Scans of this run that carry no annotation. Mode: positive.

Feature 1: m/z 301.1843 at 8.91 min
+++ [> 50 %] | 258.251
++ [15–50 %] | 257.247 259.252 240.241 239.239 276.264
+ [≤ 15 %] | 275.256 168.143 260.252 159.116

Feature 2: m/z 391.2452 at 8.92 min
+++ [> 50 %] | 313.169 133.100 263.162 187.145
++ [15–50 %] | 262.193 175.149 389.276 111.122 128.069 147.116

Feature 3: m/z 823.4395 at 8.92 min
+++ [> 50 %] | 721.448 681.418 497.302 821.495 301.210 777.477 679.445 820.547 498.307
++ [15–50 %] | 753.492

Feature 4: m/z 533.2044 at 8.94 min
+++ [> 50 %] | 515.243
++ [15–50 %] | 487.247 463.281 516.245 500.232 531.374 518.229 141.075 276.724 181.085

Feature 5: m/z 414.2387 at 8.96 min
+++ [> 50 %] | 301.212
++ [15–50 %] | 302.217 411.328 412.258 189.097 347.256 279.214 295.192
+ [≤ 15 %] | 313.199 383.470

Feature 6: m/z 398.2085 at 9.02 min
+++ [> 50 %] | 279.094 301.215 333.177 181.055 351.181 232.169 162.967 310.150 231.121 317.169

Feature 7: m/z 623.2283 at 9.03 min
+++ [> 50 %] | 503.239 551.255 578.254 605.285 577.245 550.259 491.251 531.240
++ [15–50 %] | 494.264 521.253

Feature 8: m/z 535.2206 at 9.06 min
+++ [> 50 %] | 533.256 447.215 507.271
++ [15–50 %] | 448.222 434.246 436.254 265.251 506.230 508.275 283.265

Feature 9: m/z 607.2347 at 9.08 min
+++ [> 50 %] | 533.253 535.269
++ [15–50 %] | 534.258 536.274 461.228 327.226 460.225 447.215 519.239
+ [≤ 15 %] | 462.232

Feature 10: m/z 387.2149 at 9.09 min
+++ [> 50 %] | 193.085 302.146
++ [15–50 %] | 303.153 201.070 205.084 215.092 219.045 166.095 178.001 222.084

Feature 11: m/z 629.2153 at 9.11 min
+++ [> 50 %] | 539.241 540.244
++ [15–50 %] | 510.200
+ [≤ 15 %] | 207.096 541.248 511.206 524.214 584.244 626.652 291.193

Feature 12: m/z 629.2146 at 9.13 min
+++ [> 50 %] | 539.241 540.244
+ [≤ 15 %] | 584.223 626.946 583.238 541.248 373.202 295.193 301.212 510.195

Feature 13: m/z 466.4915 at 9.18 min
+++ [> 50 %] | 391.865 365.296 95.086 261.982 390.471 309.120 426.982 439.193 427.303 401.267

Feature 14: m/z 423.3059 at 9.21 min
+++ [> 50 %] | 314.217 295.194 235.129
++ [15–50 %] | 397.365 153.131 185.144 313.204 420.315 89.048 341.210

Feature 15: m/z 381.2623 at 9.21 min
+++ [> 50 %] | 313.207 109.101 339.202 341.269 54.932 186.977 288.276 364.206 315.360 343.236

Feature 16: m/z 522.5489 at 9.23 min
+++ [> 50 %] | 489.480 270.314 496.933 146.136 320.866 475.806 453.237 502.277 489.700 473.813

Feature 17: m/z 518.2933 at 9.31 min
+++ [> 50 %] | 226.947 197.029 331.308 516.350 235.123 395.308 276.079 506.420 127.147 247.077

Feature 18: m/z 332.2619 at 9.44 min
+++ [> 50 %] | 251.121 322.108 274.883 149.097 159.117 250.865 122.099 176.147 152.949 292.768

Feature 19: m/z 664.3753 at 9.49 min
+++ [> 50 %] | 226.954 662.448 661.454 294.938
++ [15–50 %] | 662.399 296.210 495.262 430.915 133.109 362.931

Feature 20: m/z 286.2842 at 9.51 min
+++ [> 50 %] | 284.295
+ [≤ 15 %] | 201.124 220.933 216.926 274.932 122.057 280.339 284.336 184.890 202.869

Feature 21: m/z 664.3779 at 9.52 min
+++ [> 50 %] | 591.293
++ [15–50 %] | 589.276 590.291 661.433 226.957 561.282 662.450 439.209 650.839 661.976

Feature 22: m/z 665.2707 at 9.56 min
+++ [> 50 %] | 561.285 589.282 590.281
++ [15–50 %] | 663.462 591.293 601.288 602.294 562.291 592.292 501.215

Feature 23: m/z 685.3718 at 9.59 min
+++ [> 50 %] | 158.963 226.953 633.809 503.165 391.271 227.072 475.225 341.251 478.250 545.337

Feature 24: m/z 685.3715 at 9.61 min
+++ [> 50 %] | 226.954 283.266 683.493 320.859 661.389 235.129 668.463 200.949 683.455 621.400

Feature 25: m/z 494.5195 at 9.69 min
+++ [> 50 %] | 226.951 242.284 158.966 414.420 452.725 492.564 149.094 296.859 424.871 251.124

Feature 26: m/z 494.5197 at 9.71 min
+++ [> 50 %] | 226.951 288.926
++ [15–50 %] | 243.297 381.298 490.180 492.550 313.314 447.766 340.219 457.353

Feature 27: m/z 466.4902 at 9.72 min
+++ [> 50 %] | 242.281 416.164 139.039 161.034 203.170 375.869 224.177 270.325 406.933 135.006

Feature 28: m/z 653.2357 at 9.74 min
+++ [> 50 %] | 566.287
++ [15–50 %] | 492.211 549.279 567.302 635.293 593.271 609.318 421.239 503.245 575.263

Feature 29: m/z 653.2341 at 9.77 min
+++ [> 50 %] | 575.259 551.280 503.246 521.298 465.227 549.276 422.241 566.288 504.255
++ [15–50 %] | 608.303

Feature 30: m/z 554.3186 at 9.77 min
+++ [> 50 %] | 543.391 226.953 538.996 358.832 508.950 216.923 128.949 350.145 187.116 241.098

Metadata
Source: Cyanobacteria
MS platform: maXis
Preparation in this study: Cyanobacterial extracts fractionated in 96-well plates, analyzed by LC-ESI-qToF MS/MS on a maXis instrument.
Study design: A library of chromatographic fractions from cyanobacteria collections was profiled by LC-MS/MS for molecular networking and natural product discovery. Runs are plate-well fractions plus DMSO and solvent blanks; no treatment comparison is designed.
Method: LC-ESI-qToF MS/MS, maXis
Data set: Cyanobacteria
